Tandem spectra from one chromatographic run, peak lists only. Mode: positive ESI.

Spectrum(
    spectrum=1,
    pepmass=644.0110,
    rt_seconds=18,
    mz_array=[82.073, 141.974, 164.921, 169.050, 198.066, 272.991, 315.900, 346.021, 363.840, 399.903, 406.403, 413.903, 429.022, 436.007, 443.448, 496.849, 496.872, 527.177, 529.923, 591.798, 593.983, 644.010],
    intensity_array=[6, 7, 8, 10, 6, 8, 6, 8, 7, 5, 7, 7, 6, 6, 8, 6, 8, 5, 5, 7, 6, 100]
)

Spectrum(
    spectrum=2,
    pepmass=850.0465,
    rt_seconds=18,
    mz_array=[115.037, 155.980, 185.944, 227.926, 228.911, 231.069, 245.937, 247.935, 299.922, 346.979, 409.934, 431.946, 449.978, 456.928, 523.957, 543.961, 675.983, 807.881, 807.999, 808.999, 810.006, 850.046],
    intensity_array=[3, 3, 4, 6, 5, 4, 6, 4, 3, 3, 4, 3, 3, 4, 3, 3, 8, 4, 100, 20, 5, 10]
)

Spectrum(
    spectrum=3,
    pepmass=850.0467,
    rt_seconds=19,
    mz_array=[175.996, 200.961, 202.084, 232.921, 286.066, 299.924, 309.980, 339.946, 431.952, 442.721, 471.983, 510.600, 543.946, 544.937, 622.032, 675.969, 696.325, 711.971, 807.906, 808.002, 808.994, 850.040],
    intensity_array=[8, 5, 4, 5, 4, 4, 5, 4, 7, 5, 5, 5, 5, 5, 7, 5, 4, 4, 7, 100, 20, 16]
)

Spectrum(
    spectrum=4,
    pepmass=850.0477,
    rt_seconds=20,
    mz_array=[183.064, 193.969, 222.956, 245.938, 249.178, 258.962, 289.940, 299.924, 353.035, 451.953, 489.674, 541.826, 544.954, 566.945, 624.008, 675.983, 808.000, 808.926, 808.964, 809.015, 810.012, 850.044],
    intensity_array=[5, 6, 6, 9, 5, 5, 5, 6, 5, 5, 6, 5, 5, 5, 5, 7, 100, 5, 12, 27, 5, 20]
)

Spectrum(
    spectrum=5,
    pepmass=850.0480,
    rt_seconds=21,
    mz_array=[142.941, 182.972, 204.997, 227.928, 245.016, 247.934, 257.956, 319.945, 320.925, 352.991, 369.964, 411.955, 453.738, 477.983, 533.407, 543.840, 574.051, 658.702, 675.986, 808.001, 809.002, 850.052],
    intensity_array=[4, 4, 6, 9, 4, 4, 5, 9, 4, 4, 4, 4, 5, 4, 6, 4, 5, 5, 15, 100, 22, 8]
)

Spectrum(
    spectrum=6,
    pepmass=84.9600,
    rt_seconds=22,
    mz_array=[84.045, 84.961],
    intensity_array=[26, 100]
)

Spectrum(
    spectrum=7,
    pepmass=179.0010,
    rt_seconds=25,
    mz_array=[84.960, 97.007, 100.113, 101.005, 102.971, 118.943, 123.044, 134.990, 136.954, 141.958, 142.979, 143.003, 145.019, 148.976, 154.965, 157.972, 159.975, 161.013, 162.010, 162.973, 163.031, 179.000],
    intensity_array=[100, 6, 7, 5, 7, 32, 8, 6, 45, 9, 5, 7, 9, 6, 13, 6, 7, 31, 6, 5, 34, 9]
)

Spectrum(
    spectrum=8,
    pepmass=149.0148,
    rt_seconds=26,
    mz_array=[84.960, 87.041, 102.970, 105.071, 106.963, 107.090, 112.950, 116.973, 120.025, 120.982, 125.005, 130.008, 130.028, 130.965, 131.997, 133.910],
    intensity_array=[100, 5, 24, 7, 7, 6, 5, 8, 8, 5, 6, 7, 5, 5, 5, 5]
)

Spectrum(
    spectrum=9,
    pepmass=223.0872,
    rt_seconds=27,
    mz_array=[78.999, 84.960, 97.969, 113.964, 134.965, 134.986, 136.956, 144.969, 144.992, 146.997, 149.021, 159.970, 163.026, 163.974, 178.996, 180.983, 181.015, 204.153, 206.026, 208.021, 211.856, 216.973],
    intensity_array=[16, 100, 12, 12, 12, 28, 14, 13, 12, 18, 11, 13, 14, 22, 12, 13, 19, 14, 14, 11, 14, 12]
)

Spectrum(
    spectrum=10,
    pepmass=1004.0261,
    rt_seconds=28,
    mz_array=[80.944, 83.024, 212.917, 218.937, 357.984, 372.932, 403.880, 457.745, 574.761, 695.802, 696.198, 748.758, 755.176, 872.041, 879.167, 925.816, 926.377, 943.774, 943.890, 943.993, 944.684, 944.977],
    intensity_array=[8, 9, 8, 6, 11, 14, 6, 6, 11, 9, 8, 8, 7, 6, 8, 6, 6, 10, 7, 100, 7, 26]
)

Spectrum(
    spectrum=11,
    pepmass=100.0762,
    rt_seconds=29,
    mz_array=[81.071, 83.085, 84.088, 90.948, 100.074],
    intensity_array=[10, 10, 9, 10, 100]
)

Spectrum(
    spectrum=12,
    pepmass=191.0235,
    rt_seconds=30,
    mz_array=[80.995, 84.959, 93.038, 117.968, 125.004, 125.984, 130.909, 131.072, 143.997, 145.022, 148.943, 150.020, 162.009, 163.031, 163.949, 163.985, 165.034, 167.954, 176.018, 181.041, 181.089, 181.952],
    intensity_array=[7, 100, 7, 6, 8, 12, 8, 9, 7, 11, 11, 14, 11, 15, 6, 6, 8, 6, 7, 30, 8, 8]
)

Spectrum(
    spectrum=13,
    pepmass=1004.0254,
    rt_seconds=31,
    mz_array=[125.037, 426.978, 529.046, 586.759, 622.024, 624.717, 660.975, 788.819, 804.768, 822.013, 902.005, 943.815, 943.987, 944.354, 944.988, 945.975],
    intensity_array=[16, 14, 8, 14, 9, 17, 17, 11, 11, 11, 5, 8, 100, 14, 46, 5]
)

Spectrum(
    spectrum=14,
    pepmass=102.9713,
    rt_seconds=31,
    mz_array=[84.938, 84.959, 88.023, 90.948, 97.027, 102.971],
    intensity_array=[13, 100, 13, 7, 5, 15]
)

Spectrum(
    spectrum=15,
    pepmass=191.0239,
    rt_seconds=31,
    mz_array=[80.993, 84.960, 85.964, 102.966, 125.988, 127.109, 129.120, 137.011, 144.003, 145.014, 149.967, 150.015, 163.028, 167.020, 173.099, 174.004, 174.989, 180.994, 181.034, 182.016],
    intensity_array=[10, 100, 6, 8, 31, 10, 5, 8, 20, 12, 18, 8, 7, 9, 7, 9, 7, 7, 18, 11]
)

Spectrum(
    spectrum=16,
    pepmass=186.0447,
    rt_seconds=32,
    mz_array=[84.960, 97.970, 102.972, 114.954, 123.946, 125.036, 125.984, 128.952, 130.953, 130.983, 131.977, 139.986, 141.960, 143.977, 157.976, 159.966, 161.972, 162.003, 163.030, 177.018, 181.037, 181.127],
    intensity_array=[100, 11, 23, 6, 6, 7, 12, 10, 7, 8, 8, 5, 12, 7, 9, 5, 6, 7, 17, 7, 12, 6]
)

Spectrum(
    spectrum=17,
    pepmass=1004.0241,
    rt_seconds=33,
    mz_array=[209.038, 260.964, 281.139, 487.348, 517.863, 622.022, 658.787, 744.595, 785.714, 787.470, 792.846, 801.673, 839.291, 869.155, 872.029, 890.738, 891.885, 943.918, 943.990, 945.001, 945.996, 948.937],
    intensity_array=[7, 4, 10, 8, 9, 5, 9, 11, 8, 11, 6, 6, 8, 13, 5, 8, 4, 10, 100, 6, 10, 8]
)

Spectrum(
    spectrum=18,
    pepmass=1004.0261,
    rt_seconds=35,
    mz_array=[83.030, 84.082, 84.961, 86.097, 371.878, 543.633, 551.067, 593.470, 635.964, 651.315, 673.716, 773.783, 774.742, 777.602, 793.697, 794.803, 807.295, 826.249, 908.996, 943.993, 945.024, 946.005],
    intensity_array=[8, 13, 7, 10, 9, 12, 8, 7, 7, 9, 8, 11, 7, 8, 11, 9, 8, 12, 7, 100, 27, 18]
)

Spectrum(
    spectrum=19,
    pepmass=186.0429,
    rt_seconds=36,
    mz_array=[84.960, 97.971, 102.953, 120.983, 125.987, 131.971, 144.001, 148.958, 151.146, 159.009, 159.972, 162.006, 162.967, 163.031, 163.967, 164.949, 166.951, 169.060, 169.093, 181.034, 181.947, 183.138],
    intensity_array=[100, 8, 8, 7, 47, 7, 14, 7, 7, 6, 16, 14, 8, 7, 8, 7, 7, 9, 7, 16, 7, 13]
)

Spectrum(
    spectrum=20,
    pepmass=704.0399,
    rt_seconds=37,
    mz_array=[83.022, 226.907, 240.107, 326.793, 332.011, 486.878, 498.945, 528.914, 562.458, 572.754, 575.871, 593.828, 622.028, 624.712, 625.894, 644.010, 644.166, 644.958, 645.018, 648.857, 685.972, 686.971],
    intensity_array=[11, 6, 9, 6, 9, 10, 6, 8, 8, 6, 7, 9, 7, 9, 10, 100, 9, 8, 30, 6, 6, 9]
)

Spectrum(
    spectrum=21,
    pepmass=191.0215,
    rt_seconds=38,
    mz_array=[84.960, 102.971, 108.916, 109.062, 114.974, 115.075, 125.948, 125.989, 126.951, 132.894, 137.013, 143.998, 147.028, 153.952, 158.972, 162.009, 163.029, 168.915, 174.986, 175.077, 180.981, 181.041],
    intensity_array=[100, 24, 7, 11, 9, 11, 6, 38, 11, 10, 5, 14, 10, 5, 10, 25, 9, 8, 9, 6, 8, 21]
)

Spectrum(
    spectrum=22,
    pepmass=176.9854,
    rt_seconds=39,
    mz_array=[83.052, 84.961, 97.989, 106.990, 114.986, 117.936, 120.981, 125.004, 128.952, 132.998, 136.952, 140.982, 141.001, 147.992, 148.974, 149.017, 155.980, 158.004, 158.980, 159.969, 161.952, 171.990],
    intensity_array=[16, 100, 16, 21, 12, 12, 10, 30, 12, 11, 37, 17, 13, 15, 20, 54, 12, 14, 17, 11, 16, 13]
)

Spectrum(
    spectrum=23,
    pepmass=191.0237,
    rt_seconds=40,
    mz_array=[80.993, 84.960, 90.948, 102.973, 117.977, 125.989, 128.017, 128.938, 128.986, 136.940, 136.955, 143.995, 153.053, 156.109, 158.030, 162.010, 163.025, 164.986, 167.037, 174.979, 180.963, 181.039],
    intensity_array=[9, 100, 10, 17, 10, 21, 8, 11, 9, 9, 8, 19, 7, 9, 8, 7, 10, 11, 8, 10, 12, 28]
)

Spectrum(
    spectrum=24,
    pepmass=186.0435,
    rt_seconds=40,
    mz_array=[81.069, 83.087, 84.959, 97.968, 115.964, 119.967, 120.981, 125.987, 126.953, 128.948, 132.973, 143.958, 143.998, 145.013, 148.049, 157.970, 159.974, 159.986, 163.031, 166.989, 179.976, 181.037],
    intensity_array=[9, 7, 100, 7, 10, 7, 16, 53, 7, 9, 9, 7, 16, 21, 11, 11, 8, 11, 12, 16, 8, 15]
)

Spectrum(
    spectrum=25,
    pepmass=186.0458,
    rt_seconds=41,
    mz_array=[84.045, 84.960, 102.970, 114.956, 116.953, 118.961, 122.985, 125.986, 126.947, 128.954, 128.987, 143.997, 144.996, 145.017, 159.966, 162.007, 163.023, 163.117, 167.022, 167.105, 168.993, 181.038],
    intensity_array=[5, 100, 13, 6, 5, 4, 5, 15, 5, 4, 4, 24, 6, 6, 8, 4, 5, 4, 5, 5, 4, 6]
)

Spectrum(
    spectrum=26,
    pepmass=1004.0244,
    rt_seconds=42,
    mz_array=[83.021, 388.093, 397.001, 410.985, 444.269, 460.089, 476.862, 477.821, 532.716, 640.652, 664.294, 769.957, 839.123, 851.167, 877.905, 920.752, 943.876, 943.985, 944.927, 944.997, 946.001, 972.899],
    intensity_array=[7, 8, 8, 6, 11, 4, 5, 7, 8, 6, 7, 5, 5, 5, 5, 5, 6, 100, 9, 22, 7, 9]
)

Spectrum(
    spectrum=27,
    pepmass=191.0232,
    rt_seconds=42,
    mz_array=[84.960, 93.944, 102.972, 123.917, 125.012, 125.986, 128.015, 128.978, 132.008, 141.980, 143.998, 145.023, 149.013, 149.986, 156.950, 162.012, 163.026, 167.005, 167.023, 167.059, 181.040, 186.961],
    intensity_array=[100, 8, 16, 6, 6, 30, 7, 7, 5, 9, 30, 16, 6, 5, 5, 31, 12, 7, 6, 5, 8, 6]
)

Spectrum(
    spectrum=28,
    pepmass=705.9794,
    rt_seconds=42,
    mz_array=[254.925, 318.809, 333.787, 337.869, 354.911, 453.846, 480.379, 502.862, 504.871, 518.910, 529.392, 587.594, 600.849, 643.943, 644.012, 644.889, 645.019, 664.055, 665.992, 670.411, 690.591, 705.980],
    intensity_array=[11, 13, 13, 11, 13, 10, 11, 14, 10, 8, 11, 19, 8, 12, 100, 9, 23, 11, 12, 10, 12, 24]
)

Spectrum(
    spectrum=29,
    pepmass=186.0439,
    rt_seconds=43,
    mz_array=[83.952, 84.960, 102.932, 102.971, 109.066, 113.964, 115.957, 124.971, 125.985, 141.959, 143.996, 144.957, 145.004, 145.050, 149.016, 150.957, 159.971, 162.009, 163.033, 175.988, 181.039, 181.951],
    intensity_array=[6, 100, 6, 13, 6, 6, 7, 7, 14, 12, 34, 16, 7, 7, 6, 6, 15, 25, 14, 7, 10, 7]
)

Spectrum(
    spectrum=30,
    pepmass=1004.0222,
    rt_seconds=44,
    mz_array=[83.022, 195.102, 280.933, 402.186, 563.893, 608.754, 632.741, 677.978, 701.814, 827.959, 897.795, 923.619, 943.989, 944.986, 945.988, 962.899, 974.626],
    intensity_array=[10, 9, 9, 7, 5, 9, 7, 5, 4, 4, 5, 4, 100, 22, 5, 6, 5]
)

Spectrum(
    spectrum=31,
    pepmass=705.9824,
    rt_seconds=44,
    mz_array=[83.022, 297.883, 316.741, 350.770, 355.795, 393.957, 428.824, 453.887, 475.542, 494.851, 521.914, 525.746, 561.987, 573.776, 579.971, 601.950, 610.298, 622.044, 622.745, 644.007, 646.022, 705.977],
    intensity_array=[6, 8, 5, 7, 7, 7, 5, 8, 6, 7, 5, 6, 6, 5, 5, 5, 7, 14, 6, 100, 9, 13]
)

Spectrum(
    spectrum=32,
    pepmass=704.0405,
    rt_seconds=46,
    mz_array=[128.984, 227.925, 270.132, 343.779, 348.946, 360.925, 391.253, 409.911, 423.197, 480.958, 503.917, 527.895, 528.221, 553.716, 563.757, 600.882, 602.031, 613.131, 644.011, 645.016, 646.016, 699.059],
    intensity_array=[7, 4, 3, 5, 3, 4, 7, 7, 3, 6, 8, 6, 4, 4, 5, 11, 14, 6, 100, 23, 5, 4]
)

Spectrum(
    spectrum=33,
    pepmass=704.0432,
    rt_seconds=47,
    mz_array=[166.099, 324.853, 335.952, 340.080, 342.014, 353.140, 394.817, 485.145, 511.302, 525.930, 551.770, 562.803, 573.955, 579.983, 602.032, 604.785, 622.032, 644.010, 644.085, 645.017, 646.023, 647.057],
    intensity_array=[7, 8, 6, 8, 6, 6, 8, 7, 10, 8, 6, 7, 4, 11, 6, 5, 18, 100, 7, 20, 5, 5]
)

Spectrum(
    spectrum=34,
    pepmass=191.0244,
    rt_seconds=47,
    mz_array=[84.960, 105.936, 119.001, 125.988, 126.988, 127.077, 130.969, 143.997, 145.020, 146.968, 154.952, 162.008, 162.843, 162.961, 163.017, 163.033, 163.120, 165.055, 173.061, 178.817, 181.008, 181.040],
    intensity_array=[100, 10, 21, 13, 10, 9, 23, 22, 15, 10, 8, 17, 9, 13, 13, 14, 9, 11, 8, 9, 18, 38]
)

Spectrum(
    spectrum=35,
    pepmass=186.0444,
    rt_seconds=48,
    mz_array=[84.960, 85.065, 102.969, 114.963, 119.961, 119.977, 120.981, 125.986, 128.954, 129.028, 134.962, 143.964, 143.986, 145.101, 148.976, 153.063, 159.966, 162.989, 163.035, 168.988, 177.007, 181.040],
    intensity_array=[100, 11, 11, 7, 8, 7, 7, 28, 10, 9, 8, 6, 8, 7, 8, 7, 15, 18, 20, 9, 8, 27]
)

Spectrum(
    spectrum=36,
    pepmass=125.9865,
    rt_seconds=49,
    mz_array=[78.999, 80.990, 84.959, 102.968, 106.941, 109.029, 120.952],
    intensity_array=[6, 8, 100, 14, 8, 4, 8]
)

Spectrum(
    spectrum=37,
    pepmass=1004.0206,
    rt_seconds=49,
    mz_array=[111.973, 272.916, 298.858, 300.975, 310.320, 328.935, 482.689, 549.670, 632.658, 644.007, 734.648, 740.432, 784.771, 881.994, 902.003, 902.996, 922.010, 943.995, 944.990, 945.314, 946.013, 952.518],
    intensity_array=[6, 11, 11, 7, 11, 17, 7, 9, 13, 10, 6, 9, 5, 6, 13, 6, 6, 100, 30, 7, 14, 6]
)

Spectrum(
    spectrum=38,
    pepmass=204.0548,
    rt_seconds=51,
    mz_array=[84.959, 85.963, 94.992, 101.061, 102.971, 116.975, 125.987, 134.990, 137.954, 143.003, 143.966, 145.016, 147.960, 155.997, 161.017, 161.101, 162.010, 163.029, 166.959, 179.986, 181.041, 181.976],
    intensity_array=[100, 8, 6, 7, 25, 7, 7, 9, 17, 6, 7, 14, 7, 5, 17, 10, 5, 22, 7, 6, 12, 8]
)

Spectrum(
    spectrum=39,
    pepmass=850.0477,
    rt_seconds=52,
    mz_array=[175.989, 212.916, 215.967, 236.963, 243.938, 256.978, 299.931, 324.924, 391.917, 411.930, 432.917, 434.287, 450.831, 451.941, 474.881, 508.680, 564.890, 675.991, 807.998, 809.011, 845.976, 850.055],
    intensity_array=[7, 5, 8, 6, 5, 6, 7, 8, 7, 6, 6, 8, 6, 9, 6, 5, 7, 12, 100, 21, 5, 23]
)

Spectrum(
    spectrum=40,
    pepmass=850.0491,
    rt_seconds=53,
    mz_array=[149.950, 162.969, 167.950, 185.952, 198.988, 230.929, 244.952, 245.939, 248.916, 256.967, 342.940, 473.929, 533.113, 655.958, 656.700, 675.977, 695.005, 786.793, 806.848, 807.999, 809.007, 850.043],
    intensity_array=[8, 8, 8, 8, 8, 6, 9, 14, 14, 7, 8, 7, 8, 7, 7, 18, 9, 9, 9, 100, 23, 13]
)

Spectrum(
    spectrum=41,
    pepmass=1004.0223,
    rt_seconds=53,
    mz_array=[80.949, 154.982, 299.935, 340.926, 342.984, 498.528, 507.948, 534.951, 543.588, 545.940, 551.347, 596.848, 625.847, 627.732, 649.264, 668.758, 784.779, 815.957, 922.012, 943.992, 944.999, 946.011],
    intensity_array=[8, 14, 8, 10, 9, 10, 10, 11, 16, 7, 11, 8, 15, 11, 8, 13, 8, 8, 10, 100, 35, 7]
)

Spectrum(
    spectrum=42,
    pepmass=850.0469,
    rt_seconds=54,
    mz_array=[210.843, 218.999, 232.918, 247.934, 288.991, 325.303, 401.758, 432.952, 468.856, 512.839, 543.950, 563.960, 675.987, 679.726, 684.826, 708.305, 740.782, 784.115, 807.548, 808.009, 809.006, 850.039],
    intensity_array=[8, 9, 7, 20, 11, 16, 9, 14, 11, 7, 8, 8, 7, 9, 9, 9, 8, 7, 7, 100, 48, 16]
)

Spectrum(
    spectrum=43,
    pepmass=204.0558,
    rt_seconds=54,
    mz_array=[84.936, 84.961, 98.968, 99.079, 102.971, 107.144, 117.963, 125.093, 125.989, 126.972, 135.010, 145.015, 145.064, 156.995, 161.973, 162.008, 163.027, 163.114, 179.982, 181.041, 184.897, 184.969],
    intensity_array=[10, 100, 11, 9, 11, 12, 9, 11, 9, 9, 12, 30, 9, 9, 9, 17, 17, 20, 10, 45, 15, 17]
)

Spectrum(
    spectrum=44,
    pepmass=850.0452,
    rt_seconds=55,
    mz_array=[200.980, 247.934, 269.941, 286.000, 295.940, 399.231, 431.945, 451.957, 462.997, 558.020, 676.001, 695.960, 707.544, 717.717, 722.230, 737.347, 787.067, 807.999, 808.118, 808.915, 808.991, 850.047],
    intensity_array=[7, 17, 9, 7, 10, 7, 7, 12, 9, 8, 9, 10, 7, 8, 10, 7, 8, 100, 14, 7, 22, 16]
)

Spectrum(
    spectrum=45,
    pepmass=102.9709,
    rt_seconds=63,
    mz_array=[79.019, 84.962, 88.024, 97.029],
    intensity_array=[21, 100, 32, 10]
)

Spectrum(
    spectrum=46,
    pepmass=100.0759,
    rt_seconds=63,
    mz_array=[82.030, 100.074],
    intensity_array=[12, 100]
)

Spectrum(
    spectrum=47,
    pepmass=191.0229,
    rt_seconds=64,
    mz_array=[84.960, 85.968, 88.951, 100.954, 102.968, 104.002, 119.016, 125.987, 126.983, 143.999, 144.956, 145.018, 146.956, 158.979, 162.009, 163.029, 164.981, 165.951, 166.988, 173.090, 181.040, 186.994],
    intensity_array=[100, 7, 7, 8, 12, 6, 7, 7, 15, 39, 8, 22, 11, 10, 7, 6, 6, 7, 6, 6, 62, 6]
)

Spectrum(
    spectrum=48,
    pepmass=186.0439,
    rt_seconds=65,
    mz_array=[79.055, 84.960, 102.972, 106.944, 113.963, 116.972, 117.001, 125.965, 131.973, 139.959, 143.996, 144.961, 145.019, 146.966, 152.080, 158.978, 159.972, 162.987, 163.032, 166.967, 181.039, 181.127],
    intensity_array=[6, 100, 11, 8, 9, 7, 10, 9, 15, 6, 28, 10, 17, 6, 9, 10, 11, 8, 9, 7, 9, 7]
)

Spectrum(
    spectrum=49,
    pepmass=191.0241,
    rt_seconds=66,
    mz_array=[84.960, 90.959, 106.964, 125.988, 135.079, 135.120, 143.941, 143.996, 145.022, 146.959, 147.978, 148.051, 149.936, 150.013, 162.009, 163.028, 166.983, 173.057, 173.148, 180.983, 181.038, 182.044],
    intensity_array=[100, 5, 6, 10, 8, 7, 7, 7, 10, 7, 6, 6, 6, 6, 6, 6, 12, 9, 9, 8, 30, 12]
)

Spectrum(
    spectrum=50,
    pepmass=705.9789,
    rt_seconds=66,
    mz_array=[309.788, 368.877, 391.974, 413.709, 415.941, 419.917, 465.144, 493.948, 579.970, 594.423, 600.890, 601.912, 610.776, 644.012, 645.008, 674.650, 685.990, 686.814, 705.984],
    intensity_array=[10, 16, 5, 14, 12, 8, 11, 10, 14, 15, 5, 7, 13, 100, 13, 10, 7, 13, 33]
)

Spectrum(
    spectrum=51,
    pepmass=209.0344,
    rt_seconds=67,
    mz_array=[84.960, 88.952, 102.973, 108.999, 114.957, 120.907, 135.948, 144.993, 145.020, 148.981, 162.010, 163.026, 163.046, 164.076, 167.028, 167.057, 168.956, 175.102, 181.041, 199.051, 201.081, 209.032],
    intensity_array=[100, 27, 22, 12, 13, 12, 12, 15, 36, 13, 18, 32, 10, 10, 10, 13, 15, 20, 100, 11, 17, 11]
)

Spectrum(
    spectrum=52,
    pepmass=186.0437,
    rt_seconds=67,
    mz_array=[77.007, 84.960, 85.965, 102.973, 117.981, 119.975, 125.986, 128.951, 132.966, 133.957, 141.961, 144.977, 145.954, 159.969, 161.921, 161.967, 162.006, 163.033, 167.039, 168.985, 179.975, 181.045],
    intensity_array=[7, 100, 7, 17, 7, 8, 21, 6, 5, 6, 8, 3, 6, 11, 5, 4, 8, 11, 4, 8, 8, 4]
)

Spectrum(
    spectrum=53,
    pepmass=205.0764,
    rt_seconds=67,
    mz_array=[79.023, 84.960, 102.969, 106.941, 118.944, 119.018, 120.980, 128.952, 136.952, 138.963, 145.020, 146.099, 147.005, 162.010, 162.989, 163.029, 163.945, 167.932, 169.001, 171.068, 179.005, 181.037],
    intensity_array=[6, 100, 8, 6, 6, 9, 6, 6, 8, 9, 17, 8, 7, 16, 7, 32, 7, 6, 7, 9, 11, 28]
)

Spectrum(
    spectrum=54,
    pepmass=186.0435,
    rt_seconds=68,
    mz_array=[84.960, 101.002, 115.966, 118.942, 125.987, 127.075, 129.943, 131.976, 132.968, 139.987, 143.957, 143.999, 146.051, 146.972, 151.952, 158.035, 161.950, 162.010, 163.027, 180.071, 181.039, 181.949],
    intensity_array=[100, 4, 8, 4, 11, 6, 4, 9, 5, 8, 5, 4, 6, 5, 7, 6, 5, 5, 12, 7, 17, 7]
)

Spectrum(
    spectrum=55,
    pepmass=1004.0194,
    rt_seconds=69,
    mz_array=[201.047, 204.892, 421.833, 492.673, 493.296, 495.755, 496.000, 519.108, 525.590, 575.947, 769.964, 787.360, 797.197, 816.698, 818.725, 943.827, 943.987, 944.978, 945.035, 946.023],
    intensity_array=[13, 10, 10, 5, 6, 9, 5, 15, 12, 9, 7, 15, 19, 8, 7, 8, 100, 40, 14, 6]
)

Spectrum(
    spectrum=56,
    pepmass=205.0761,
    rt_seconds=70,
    mz_array=[81.069, 84.958, 118.943, 127.992, 135.946, 136.955, 140.985, 142.977, 144.990, 145.017, 149.966, 150.981, 163.030, 169.081, 172.997, 176.024, 179.002, 181.012, 181.038, 181.954, 185.977, 197.031],
    intensity_array=[6, 100, 15, 6, 8, 7, 6, 9, 6, 6, 13, 6, 31, 6, 8, 8, 9, 7, 49, 20, 7, 7]
)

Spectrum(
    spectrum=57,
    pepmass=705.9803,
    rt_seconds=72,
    mz_array=[223.901, 228.919, 305.910, 322.836, 382.937, 402.709, 414.792, 414.959, 426.153, 427.915, 433.000, 437.964, 473.945, 487.443, 572.305, 599.751, 602.014, 622.028, 643.897, 644.006, 645.018, 648.998],
    intensity_array=[5, 10, 9, 7, 8, 6, 11, 5, 12, 8, 8, 7, 6, 14, 10, 8, 9, 10, 6, 100, 22, 9]
)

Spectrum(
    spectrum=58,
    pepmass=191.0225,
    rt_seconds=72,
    mz_array=[84.960, 85.962, 86.984, 88.953, 99.002, 102.970, 105.963, 125.983, 141.029, 143.998, 157.003, 162.011, 163.031, 163.988, 166.990, 167.021, 167.968, 173.982, 181.037, 181.957, 182.986, 187.994],
    intensity_array=[100, 8, 8, 10, 8, 8, 13, 23, 16, 18, 11, 13, 29, 8, 15, 20, 8, 11, 14, 9, 7, 19]
)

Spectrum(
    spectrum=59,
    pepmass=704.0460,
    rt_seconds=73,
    mz_array=[323.749, 365.947, 368.744, 398.865, 417.263, 470.336, 470.949, 495.904, 532.737, 551.964, 556.298, 579.761, 579.981, 581.997, 591.240, 622.013, 641.919, 643.954, 644.012, 645.024, 695.975, 700.462],
    intensity_array=[9, 10, 8, 8, 12, 12, 10, 7, 9, 8, 13, 9, 8, 9, 7, 7, 8, 19, 100, 16, 8, 7]
)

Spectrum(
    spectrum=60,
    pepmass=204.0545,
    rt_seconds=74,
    mz_array=[84.960, 102.970, 114.967, 125.985, 135.077, 137.947, 143.998, 145.018, 145.038, 148.962, 160.973, 162.011, 163.028, 166.956, 172.825, 179.027, 179.960, 180.124, 181.040, 186.996, 195.022, 195.063],
    intensity_array=[100, 10, 6, 11, 10, 5, 9, 19, 8, 5, 14, 9, 28, 6, 5, 9, 7, 5, 24, 10, 8, 7]
)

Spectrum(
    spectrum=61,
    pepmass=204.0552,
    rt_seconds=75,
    mz_array=[84.960, 102.972, 105.929, 118.944, 120.970, 122.142, 125.004, 125.983, 131.952, 133.005, 133.063, 140.991, 145.021, 146.964, 161.011, 162.012, 163.028, 175.982, 176.922, 181.039, 187.099, 198.998],
    intensity_array=[100, 6, 5, 9, 6, 6, 5, 16, 6, 6, 6, 5, 8, 5, 9, 9, 5, 5, 5, 21, 5, 7]
)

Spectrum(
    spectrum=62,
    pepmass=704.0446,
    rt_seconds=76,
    mz_array=[168.970, 191.958, 270.942, 290.933, 309.989, 391.775, 402.867, 409.912, 518.004, 544.222, 551.828, 581.991, 621.952, 633.971, 636.827, 644.009, 645.009, 647.184, 648.115, 657.984, 664.065, 684.982],
    intensity_array=[9, 9, 9, 9, 11, 9, 9, 9, 8, 7, 7, 10, 9, 11, 9, 100, 18, 7, 8, 7, 12, 10]
)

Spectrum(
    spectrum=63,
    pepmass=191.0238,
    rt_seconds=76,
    mz_array=[84.960, 86.957, 100.989, 102.971, 114.942, 122.019, 123.962, 125.986, 126.009, 131.961, 139.967, 143.998, 144.999, 145.018, 148.052, 162.010, 163.034, 163.942, 167.968, 172.983, 173.992, 181.038],
    intensity_array=[100, 5, 4, 5, 6, 9, 4, 13, 4, 6, 5, 8, 5, 10, 5, 8, 18, 6, 4, 5, 8, 24]
)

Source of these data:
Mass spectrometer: maXis 4G
Run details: run type: blank
Dataset: Nobel twin study blood plasma
Repository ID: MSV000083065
